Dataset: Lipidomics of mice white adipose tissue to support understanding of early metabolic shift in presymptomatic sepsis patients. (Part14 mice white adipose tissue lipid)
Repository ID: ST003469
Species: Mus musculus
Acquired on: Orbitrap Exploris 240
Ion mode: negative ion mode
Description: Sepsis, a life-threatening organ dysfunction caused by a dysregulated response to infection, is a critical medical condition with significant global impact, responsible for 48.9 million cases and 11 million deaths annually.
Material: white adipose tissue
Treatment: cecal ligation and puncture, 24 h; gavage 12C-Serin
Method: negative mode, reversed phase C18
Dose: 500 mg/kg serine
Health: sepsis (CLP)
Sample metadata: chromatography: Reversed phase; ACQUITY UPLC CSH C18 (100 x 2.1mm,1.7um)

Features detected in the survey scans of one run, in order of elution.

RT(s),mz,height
669,856.606,2.4e5
672,774.544,1.0e6
677,1208.059,1.2e5
678,1196.031,1.7e5
679,1198.030,2.6e5
684,1071.169,1.6e5
686,1072.169,1.5e5
690,978.018,5.2e5
690,980.015,3.7e5
690,1010.128,1.8e5
690,1006.105,1.7e5
691,996.077,7.5e5
691,976.019,4.0e5
692,743.139,6.0e5
692,977.152,5.4e5
692,1002.100,1.3e5
692,979.018,3.6e5
692,980.152,2.1e5
692,993.042,1.3e5
712,700.528,9.6e5
712,792.554,1.3e5
713,844.606,1.4e5
714,207.837,6.1e5
714,1028.160,2.7e5
714,1198.030,2.0e5
714,1196.031,1.4e5
715,221.889,1.5e5
717,764.340,1.4e5
717,1200.028,1.3e5
717,1029.159,1.5e5
717,768.554,1.3e5
723,205.840,6.2e5
725,818.531,2.8e5
728,880.501,1.8e5
730,1082.193,1.8e5
730,305.936,1.3e5
730,1029.193,2.2e5
730,1111.124,1.4e5
732,1002.172,1.8e5
732,968.192,1.4e5
732,1011.200,8.0e5
732,803.628,5.0e5
732,1100.090,4.1e5
732,1003.170,1.9e5
732,1001.172,1.7e5
732,1110.122,1.5e5
732,1129.037,1.3e5
733,1138.064,4.2e5
733,1092.058,3.1e5
733,1079.188,3.1e5
733,1136.066,2.8e5
733,1127.169,2.5e5
733,1030.192,2.3e5
733,1090.060,2.1e5
733,1083.190,1.2e5
734,1102.088,4.5e5
734,965.195,2.7e5
734,1028.186,2.5e5
734,893.155,1.8e5
734,776.559,1.3e5
734,1128.037,1.9e5
735,1093.059,2.7e5
738,1026.162,5.8e5
738,1106.108,2.8e5
738,1116.139,2.2e5
738,1115.141,1.8e5
739,215.868,6.0e5
739,217.866,4.2e5
739,229.920,4.0e5
739,352.853,3.7e5
739,231.932,2.6e5
739,303.939,2.4e5
739,209.834,2.2e5
739,241.946,1.9e5
739,313.968,1.7e5
739,1206.058,1.3e5
739,283.856,1.2e5
740,1027.161,5.1e5
740,806.591,5.0e5
740,1196.030,1.4e5
740,1025.162,5.6e5
740,1198.029,2.0e5
742,1029.159,1.6e5
746,219.892,1.7e5
754,728.322,3.7e5
755,736.354,1.7e5
755,726.325,3.8e5
755,1069.131,1.4e5
757,1040.091,3.5e5
757,655.496,1.8e5
757,730.320,1.6e5
757,1042.134,1.6e5
757,1035.099,7.5e5
757,1106.139,1.7e5
757,1068.130,1.2e5
758,1008.236,1.7e5
759,1070.206,2.4e5
759,1105.139,1.4e5
759,1064.186,8.6e5
759,1034.098,8.3e5
759,1162.053,2.8e5
759,1041.090,2.3e5
759,1161.055,2.1e5
759,1172.082,1.4e5
759,1043.134,1.4e5
759,1067.127,1.3e5
759,1078.236,1.3e5
760,1025.161,5.2e5
760,1141.146,1.7e5
760,1096.106,1.4e5
760,1107.133,1.3e5
761,1104.137,1.4e5
761,855.659,5.3e5
761,1160.054,1.8e5
762,1007.235,2.1e5
762,726.544,2.0e5
762,1030.551,1.7e5
762,1142.144,1.4e5
763,1139.152,1.6e5
763,1152.024,1.2e5
763,962.564,2.5e5
763,968.580,1.6e5
765,1052.171,1.8e5
765,822.578,1.6e5
765,900.594,4.5e5
765,1053.170,2.0e5
766,341.049,2.5e5
767,829.643,2.8e5
767,1072.095,2.2e5
767,963.567,1.4e5
767,1051.177,1.8e5
768,1062.065,3.2e5
768,1070.093,1.6e5
769,1060.066,2.2e5
771,1097.053,1.3e5
773,1092.058,1.1e6
773,1090.060,7.5e5
773,1105.084,5.1e5
775,1085.173,2.2e5
776,753.473,1.6e5
777,299.866,1.3e5
778,764.367,3.5e5
779,752.340,1.1e6
779,762.369,5.5e5
779,227.894,1.5e5
779,775.347,1.2e5
780,681.512,3.7e5
780,297.869,1.2e5
780,794.570,2.0e5
780,749.499,1.6e5
781,756.336,4.0e5
781,763.373,2.0e5
784,1057.224,1.6e5
786,1110.117,1.1e6
786,1090.060,8.1e5
786,261.892,2.9e5
786,610.542,2.8e5
786,1057.089,1.6e5
786,1251.105,1.5e5
786,1126.172,1.3e5
786,1128.035,1.3e5
786,1162.052,5.8e5
786,1152.021,4.7e5
786,1160.054,3.8e5
786,1151.024,3.0e5
786,1150.021,2.5e5
786,1138.065,2.1e5
786,1037.196,2.1e5
786,1136.068,1.5e5
786,1055.091,1.4e5
787,1144.147,3.2e5
787,1024.177,1.6e5
787,1234.193,1.3e5
787,1093.148,1.2e5
788,1061.139,5.5e5
788,1088.150,3.7e5
788,502.138,3.2e5
788,1180.200,2.3e5
788,972.190,2.1e5
788,512.166,2.1e5
788,1151.189,1.7e5
788,1170.082,1.5e5
788,377.273,1.3e5
788,1149.095,1.2e5
788,803.105,6.8e5
788,1063.136,6.1e5
788,493.242,2.9e5
788,1152.188,2.0e5
788,1294.166,1.2e5
789,756.336,6.0e5
789,325.184,5.7e5
789,1232.202,3.2e5
789,494.106,2.8e5
789,365.884,1.6e5
789,1351.136,1.4e5
790,762.369,8.4e5
790,1235.144,4.8e5
790,1229.204,4.4e5
790,753.473,4.2e5
790,749.499,3.9e5
